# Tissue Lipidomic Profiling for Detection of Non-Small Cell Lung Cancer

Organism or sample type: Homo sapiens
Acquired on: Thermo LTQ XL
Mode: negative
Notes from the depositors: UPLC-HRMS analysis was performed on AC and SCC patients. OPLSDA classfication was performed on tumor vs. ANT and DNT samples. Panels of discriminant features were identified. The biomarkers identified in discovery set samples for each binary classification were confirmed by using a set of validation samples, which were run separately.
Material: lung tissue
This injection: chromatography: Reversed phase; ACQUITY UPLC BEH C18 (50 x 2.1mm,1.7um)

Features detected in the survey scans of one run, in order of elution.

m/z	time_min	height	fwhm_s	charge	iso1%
171.0625	0.52	5.8e6	10	1	9
131.0110	0.52	4.9e6	11	-	-
269.0872	0.52	4.0e6	14	1	13
129.0154	0.52	2.8e6	11	-	-
236.0202	0.52	2.3e6	11	-	-
204.0033	0.52	1.4e6	13	-	-
162.9556	0.52	1.4e6	8	-	-
236.0143	0.52	1.1e6	15	-	-
192.9887	0.52	1.1e6	7	-	-
273.0796	0.52	1.0e6	11	-	-
161.9925	0.52	8.8e5	9	-	-
387.0376	0.52	8.5e5	5	-	-
108.9003	0.52	8.5e5	10	-	-
271.1029	0.52	7.1e5	13	-	-
230.8990	0.52	6.7e5	8	-	-
189.0036	0.52	6.7e5	10	-	-
205.0163	0.52	6.6e5	8	-	-
300.0464	0.52	6.5e5	11	-	-
172.0213	0.52	6.4e5	15	-	-
284.0179	0.52	6.3e5	11	-	-
218.1023	0.52	6.2e5	14	-	-
316.9473	0.52	6.0e5	13	-	-
201.0369	0.54	1.8e7	11	1	7
157.0104	0.54	1.3e7	11	1	5
179.0548	0.54	2.4e6	16	1	9
186.0443	0.54	2.4e6	9	-	-
111.0184	0.54	2.0e6	15	-	-
240.9723	0.54	1.9e6	13	-	-
230.0636	0.54	1.8e6	13	-	-
505.1847	0.54	1.4e6	12	1	30
217.0110	0.54	1.3e6	9	-	-
238.9308	0.54	1.3e6	11	-	-
216.0479	0.54	1.2e6	10	-	-
257.0747	0.54	1.1e6	10	-	-
190.0532	0.54	9.1e5	11	-	-
360.9735	0.54	8.4e5	10	-	-
282.9572	0.54	7.1e5	8	-	-
251.9942	0.54	6.8e5	8	-	-
322.8923	0.54	6.5e5	13	-	-
103.0384	0.54	6.4e5	13	-	-
258.0591	0.54	6.0e5	11	-	-
353.1599	0.56	5.8e6	12	1	20
164.0703	0.56	2.0e6	14	1	14
130.0858	0.56	1.9e6	15	-	-
128.9580	0.56	1.3e6	15	-	-
213.0483	0.56	9.2e5	15	-	-
292.9861	0.56	9.0e5	8	-	-
186.0373	0.56	9.0e5	14	-	-
180.0653	0.56	7.0e5	13	-	-
254.9049	0.56	7.0e5	11	-	-
421.1473	0.56	6.3e5	10	-	-
196.9458	0.56	6.3e5	10	-	-
161.0441	0.56	5.9e5	15	-	-
146.0444	0.58	8.9e6	19	1	8
132.0287	0.58	2.2e6	16	-	-
118.0493	0.58	2.2e6	19	-	-
168.0264	0.58	2.2e6	15	-	-
172.9844	0.58	1.6e6	11	-	-
310.1139	0.58	1.2e6	15	-	-
131.0446	0.58	1.1e6	18	-	-
138.0181	0.58	7.9e5	12	-	-
121.0279	0.58	6.9e5	11	-	-
207.1016	0.60	1.1e6	12	1	20
251.9883	0.63	8.3e5	16	-	-
465.0258	0.63	6.2e5	9	-	-
498.9293	0.63	6.2e5	10	-	-
539.0481	0.65	2.8e6	11	1	30
471.0606	0.65	2.3e6	11	1	23
461.0324	0.65	1.7e6	9	1	30
515.0868	0.65	1.2e6	11	1	38
267.1132	0.65	8.2e5	14	1	18
241.0910	0.65	6.1e5	14	-	-
666.0587	0.68	1.2e7	9	1	46
173.1030	0.68	3.1e6	26	-	-
131.0810	0.68	1.2e6	21	-	-
664.0641	0.68	7.8e5	8	1	24
265.1472	0.70	2.9e6	9	1	16
429.3000	0.72	6.0e5	8	1	25
311.1681	0.74	8.6e5	9	1	17
290.0363	0.74	7.0e5	16	1	10
309.1735	0.74	5.7e5	11	-	-
154.0607	0.77	4.8e6	39	-	-
619.2879	0.77	4.6e6	11	1	32
595.2879	0.77	1.3e6	13	1	25
555.2717	0.77	8.9e5	11	1	33
481.2561	0.79	6.8e5	12	1	20
531.2713	0.79	6.6e5	12	1	31
507.2715	0.81	4.0e6	12	1	29
512.2978	0.81	6.1e5	12	1	36
168.0417	0.81	5.9e5	25	-	-
293.1787	0.83	2.6e6	9	1	14
524.2767	0.83	2.3e6	9	1	30
588.3296	0.83	2.1e6	11	1	31
325.1836	0.83	1.4e6	12	1	20
250.1440	0.83	1.0e6	8	1	12
319.2270	0.83	8.9e5	13	1	22
538.3137	0.85	1.4e6	11	1	29
158.9770	0.85	9.0e5	19	1	17
145.0603	0.85	8.9e5	9	-	-
500.2772	0.87	1.2e7	11	1	28
564.3295	0.87	3.9e6	9	1	30
571.2876	0.91	2.3e6	13	1	29
528.2717	0.91	1.6e6	9	1	33
339.1990	0.91	1.5e6	9	1	21
597.3035	0.93	3.5e6	12	1	33
476.2770	0.93	3.2e6	9	1	26
522.2823	0.93	2.6e6	12	1	28
526.2930	0.93	9.2e5	13	1	30
496.2668	0.93	8.4e5	12	1	32
299.2583	0.93	5.6e5	12	1	23
483.2717	0.95	2.1e7	13	1	26
489.2763	0.97	9.3e6	8	1	28
473.2812	0.97	8.3e5	8	1	25
255.2320	0.97	6.7e5	14	1	19
868.5747	0.97	6.3e5	9	1	56
509.2871	0.99	2.4e7	12	1	28
898.5852	0.99	1.1e6	11	1	59
480.3086	1.05	2.1e6	8	1	30
1035.6612	1.05	1.1e6	8	1	51
608.3169	1.05	8.0e5	9	1	34
540.3296	1.07	5.1e7	9	1	29
584.3556	1.07	1.8e6	9	1	34
528.3081	1.07	1.8e6	9	1	32
452.2774	1.09	4.1e7	10	1	23
566.3450	1.09	7.8e6	10	1	30
769.4127	1.09	1.3e6	6	1	53
947.6086	1.09	1.2e6	6	1	50
497.2872	1.09	9.7e5	11	1	22
655.4204	1.09	9.5e5	8	1	45
691.3971	1.09	7.6e5	6	1	53
417.2401	1.09	5.8e5	10	1	28
973.6243	1.11	7.2e5	7	1	48
145.9981	1.11	6.4e5	36	-	-
478.2928	1.13	2.5e7	11	1	25
132.0286	1.13	1.1e6	12	-	-
524.3334	1.15	2.4e6	11	1	30
133.9980	1.20	6.9e5	9	-	-
599.3194	1.23	3.4e7	12	1	29
436.2823	1.23	2.9e7	11	1	23
524.2981	1.23	1.3e7	13	1	27
526.3501	1.23	4.1e6	12	1	29
390.2674	1.23	1.6e6	10	1	22
554.3449	1.23	1.3e6	12	1	24
126.9688	1.23	6.7e5	40	-	-
409.2714	1.23	6.4e5	10	1	29
552.3658	1.27	2.0e6	11	1	31
118.0030	1.27	9.5e5	34	-	-
511.3029	1.29	3.1e7	22	1	27
462.2980	1.29	8.8e6	17	1	26
438.2988	1.29	3.0e6	12	1	24
466.2926	1.29	1.8e6	12	1	23
145.9980	1.29	6.0e5	8	1	9
585.3395	1.43	6.8e5	15	1	38
568.3610	1.46	3.4e7	11	1	30
271.2271	1.46	5.3e6	13	1	17
425.3263	1.46	1.3e6	9	1	31
508.3391	1.46	1.2e6	13	1	29
612.3873	1.46	8.4e5	11	1	30
145.9980	1.46	6.9e5	10	-	-
1091.7240	1.46	6.3e5	8	1	68
303.2322	1.48	1.4e7	12	1	23
419.2559	1.48	9.8e6	12	1	22
451.2821	1.48	6.3e6	12	-	-
450.2980	1.48	5.2e6	13	1	26
327.2322	1.48	2.6e6	13	1	20
146.0443	1.48	2.1e6	11	1	6
132.0286	1.48	2.0e6	18	-	-
297.2427	1.48	1.7e6	13	1	18
369.3001	1.48	8.3e5	10	-	-
133.0127	1.51	9.8e6	17	1	6
112.9839	1.51	7.4e6	9	-	-
293.1748	1.51	1.6e6	20	1	23
118.0030	1.51	1.3e6	26	-	-
135.0288	1.51	9.7e5	25	-	-
403.1573	1.51	8.9e5	5	-	-
195.0498	1.51	8.6e5	19	-	-
133.9980	1.51	8.5e5	26	1	12
463.3417	1.51	8.4e5	15	1	42
139.0055	1.51	6.3e5	17	-	-
1003.6715	1.53	1.8e6	10	1	54
115.0020	1.53	8.2e5	19	-	-
231.9307	1.53	6.5e5	21	-	-
961.6243	1.55	2.2e6	10	1	43
283.2629	1.55	8.6e5	11	1	20
439.3416	1.55	7.7e5	13	-	-
126.9689	1.55	7.3e5	68	-	-
313.2377	1.55	6.8e5	10	1	27
480.3085	1.57	2.2e8	11	1	25
506.3234	1.57	2.3e6	9	1	32
285.2427	1.57	1.3e6	8	1	14
265.1471	1.57	1.1e6	17	-	-
409.2711	1.57	8.6e5	15	1	25
342.2463	1.57	7.9e5	9	1	26
120.0777	1.57	6.2e5	7	-	-
112.9839	1.60	6.9e6	14	-	-
126.9034	1.60	6.2e5	18	-	-
435.2870	1.62	5.5e6	8	-	-
124.9976	1.62	3.2e6	48	-	-
355.3209	1.62	2.4e6	7	1	24
279.2320	1.62	9.6e5	9	-	-
354.3005	1.62	5.7e5	8	1	24
145.9980	1.65	7.7e5	18	-	-
158.9740	1.65	6.8e5	24	-	-
115.9190	1.65	6.2e5	15	-	-
403.2610	1.66	2.4e6	8	1	21
445.3312	1.66	1.8e6	8	1	34
537.4145	1.66	1.2e6	13	1	44
552.3656	1.66	6.3e5	13	1	30
329.2478	1.68	9.9e5	14	1	28
539.4308	1.68	6.8e5	7	1	33
437.3027	1.70	6.4e6	7	1	25
418.2986	1.70	1.3e6	8	1	23
467.3732	1.70	6.5e5	14	1	29
464.3136	1.76	4.9e7	12	1	25
554.3815	1.76	1.7e6	12	1	32
490.3289	1.78	6.7e5	11	1	24
929.6352	1.78	5.9e5	10	1	51
112.9839	1.82	4.8e6	6	-	-
466.3300	1.84	6.4e6	21	1	28
112.9839	1.94	4.9e6	19	-	-
299.2584	2.04	2.2e6	11	1	19
437.3028	2.04	8.4e5	11	1	21
327.2535	2.04	5.6e5	11	1	21
491.3188	2.06	2.0e6	12	1	34
507.3135	2.06	6.1e5	12	1	32
293.1749	2.08	1.2e6	14	1	20
146.0444	2.09	1.2e6	9	-	-
478.3290	2.09	1.0e6	8	1	25
447.3471	2.09	9.4e5	9	1	39
436.2817	2.09	8.8e5	9	1	24
539.4304	2.09	6.8e5	12	1	37
281.2478	2.13	8.4e5	9	1	21
593.4780	2.13	7.2e5	9	1	41
596.3922	2.13	6.5e5	11	1	38
488.3402	2.15	7.8e5	9	1	25
145.9981	2.15	7.3e5	30	-	-
174.9547	2.15	6.2e5	134	-	-
139.0055	2.15	5.8e5	12	-	-
505.3345	2.17	6.1e6	8	1	30
118.0031	2.17	1.2e6	38	-	-
465.3033	2.19	1.6e8	9	1	29
265.1472	2.19	1.1e6	20	1	15
170.8318	2.21	1.4e6	20	1	8
168.8348	2.21	1.1e6	19	-	-
481.2979	2.21	1.0e6	8	1	32
531.3444	2.21	9.2e5	9	1	31
508.3393	2.23	1.4e6	14	-	-
139.0055	2.27	5.7e5	14	-	-
126.9034	2.29	7.4e5	23	-	-
495.3141	2.42	2.0e6	8	1	31
479.3190	2.46	1.2e6	13	1	29
118.0031	2.50	7.6e5	5	-	-
446.3300	2.50	6.0e5	11	1	25
112.9840	2.56	3.8e6	8	-	-
492.3449	2.60	1.3e6	14	1	28
112.9840	2.66	3.5e6	10	-	-
509.3292	2.66	1.4e6	11	1	33
591.3894	2.70	1.1e6	13	1	37
443.2465	2.78	9.7e5	15	1	36
118.0031	2.84	7.8e5	6	-	-
165.0394	2.94	8.8e5	8	-	-
951.5746	2.98	1.4e6	13	1	61
493.3346	3.00	4.4e6	11	1	32
509.3293	3.00	2.0e6	12	1	30
464.3135	3.00	7.6e5	11	-	-
480.3082	3.00	7.4e5	11	1	23
206.9716	3.00	7.3e5	51	-	-
132.8663	3.00	5.9e5	5	-	-
465.3034	3.02	8.8e6	12	1	31
355.2847	3.02	1.6e6	11	1	25
961.6035	3.02	1.1e6	13	1	63
126.9034	3.02	7.1e5	7	-	-
765.4700	3.02	6.3e5	12	-	-
915.5977	3.04	1.2e6	13	1	66
283.2635	3.04	8.9e5	12	1	18
145.9981	3.04	5.9e5	72	-	-
507.3502	3.06	6.8e6	9	1	35
505.3315	3.06	2.4e6	11	1	35
118.0031	3.06	9.3e5	33	-	-
815.4858	3.08	2.6e6	14	1	56
595.4936	3.08	1.2e6	11	1	39
124.0058	3.08	1.1e6	9	-	-
265.1472	3.08	1.1e6	18	1	17
126.9034	3.08	9.0e5	8	-	-
293.1748	3.08	8.1e5	21	1	20
126.9689	3.08	5.7e5	52	-	-
495.3004	3.08	5.7e5	15	-	-
124.9977	3.10	2.5e6	33	1	5
490.3562	3.10	1.7e6	9	1	28
605.4050	3.10	1.1e6	11	1	35
133.9980	3.10	7.9e5	65	-	-
139.0055	3.10	6.6e5	14	-	-
112.9840	3.17	4.4e6	28	-	-
459.3259	3.19	5.8e5	22	1	33
741.4702	3.21	6.7e5	15	1	42
583.3761	3.21	5.9e5	9	1	38
791.4858	3.23	3.2e6	18	1	49
536.3711	3.23	1.1e6	13	1	28
865.5015	3.25	5.0e6	9	1	56
112.9840	3.33	3.9e6	8	-	-
767.4857	3.37	2.7e6	21	1	49
841.5012	3.45	4.0e6	11	1	53
112.9839	3.49	3.2e6	8	-	-
474.3611	3.49	8.5e5	9	1	31
694.4654	3.51	1.0e6	11	1	39
118.0030	3.55	7.8e5	12	-	-
817.5017	3.57	1.4e7	13	1	52
112.9839	3.68	2.6e6	12	-	-
381.3365	3.74	8.3e5	8	1	25
867.5165	3.76	1.6e6	12	1	57
793.5014	3.78	1.2e7	13	1	51
743.4857	3.78	4.6e6	16	1	46
165.0394	3.80	9.8e5	10	-	-
803.1952	3.82	1.3e6	10	1	76
239.0587	3.82	1.2e6	10	-	-
223.0273	3.82	8.1e5	10	-	-
446.3754	3.86	1.2e6	22	1	31
769.5020	3.92	2.8e7	18	1	47
118.0030	3.94	8.9e5	20	-	-
905.5167	3.96	1.2e6	11	1	54
843.5164	3.98	1.4e6	13	1	55
869.5319	4.01	7.4e5	13	1	59
112.9839	4.07	2.1e6	21	-	-
118.0030	4.09	9.0e5	14	-	-
557.4562	4.13	1.0e6	26	1	40
848.5431	4.13	9.1e5	25	1	54
881.5169	4.15	1.8e6	18	1	51
757.5008	4.15	5.9e5	17	1	50
819.5173	4.23	2.1e7	16	1	51
145.9981	4.23	5.9e5	54	-	-
118.0030	4.25	8.2e5	21	-	-
898.5588	4.31	9.2e5	11	1	59
857.5167	4.35	1.5e6	19	1	48
845.5321	4.37	8.5e5	18	1	57
719.5334	4.39	8.2e6	12	1	42
767.4854	4.41	2.2e6	11	1	45
722.4966	4.43	4.0e6	11	1	38
719.4858	4.43	1.5e6	19	1	43
795.5169	4.47	1.8e7	12	1	49
821.5274	4.49	3.6e6	28	1	50
875.5621	4.51	1.1e6	16	-	-
552.4620	4.51	5.9e5	12	1	36
745.5491	4.52	7.8e6	12	1	47
799.5312	4.52	1.4e6	15	-	-
743.4855	4.55	2.8e6	21	1	47
874.5586	4.56	2.1e6	16	-	-
118.0030	4.60	1.0e6	8	-	-
748.5118	4.62	3.6e6	18	1	45
1151.7039	4.70	1.8e6	12	1	64
877.2137	4.72	1.6e6	11	1	82
112.9839	4.72	1.4e6	75	-	-
223.0273	4.72	9.1e5	11	-	-
145.9980	4.72	6.5e5	5	-	-
313.0778	4.72	6.5e5	11	-	-
239.0587	4.74	1.3e6	11	-	-
181.0142	4.84	6.9e5	79	-	-
136.9976	4.86	5.6e5	7	-	-
771.5761	4.88	1.6e6	13	-	-
850.5584	4.91	6.8e6	15	1	52
845.5319	4.91	1.9e6	14	1	51
778.5137	4.91	1.4e6	15	1	61
831.5009	4.91	1.2e6	10	-	-
383.3522	4.91	1.1e6	7	-	-
869.5298	4.91	9.5e5	11	-	-
133.0127	4.91	7.0e5	17	-	-
299.9183	4.91	6.3e5	13	-	-
771.5176	4.93	5.4e8	13	1	46
821.5321	4.93	1.4e8	13	1	52
793.5008	4.93	9.1e7	10	1	49
745.5012	4.93	8.6e7	11	1	46
819.5164	4.93	6.8e7	10	1	49
795.5159	4.93	6.0e7	13	1	45
881.5168	4.93	2.6e7	9	1	53
743.4853	4.93	1.1e7	10	1	47
736.4902	4.93	4.3e6	6	1	48
786.5065	4.93	3.7e6	7	1	63
767.4860	4.93	2.3e6	11	1	43
781.4953	4.93	1.4e6	6	-	-
710.4746	4.93	1.3e6	8	-	-
871.5475	4.93	1.3e6	14	1	62
192.8808	4.93	1.2e6	14	-	-
857.5170	4.95	2.6e8	9	1	48
797.5319	4.95	7.1e7	13	1	47
807.5001	4.95	1.6e7	9	1	46
907.5319	4.95	8.2e6	9	1	58
806.4953	4.95	3.7e6	8	-	-
832.5111	4.95	2.8e6	8	-	-
757.5019	4.95	2.7e6	13	1	55
690.5058	4.95	1.6e6	8	1	45
731.4847	4.95	1.5e6	8	-	-
717.4703	4.95	1.4e6	6	1	44
817.5010	4.95	1.2e6	14	-	-
559.4720	4.95	1.0e6	13	1	42
557.4566	4.95	7.7e5	9	-	-
126.9035	4.95	7.3e5	23	-	-
265.1473	4.95	7.0e5	13	-	-
146.0444	4.95	6.0e5	10	-	-
772.4270	4.95	5.7e5	8	-	-
759.5166	4.97	1.8e7	14	1	47
732.4827	4.97	1.6e6	13	-	-
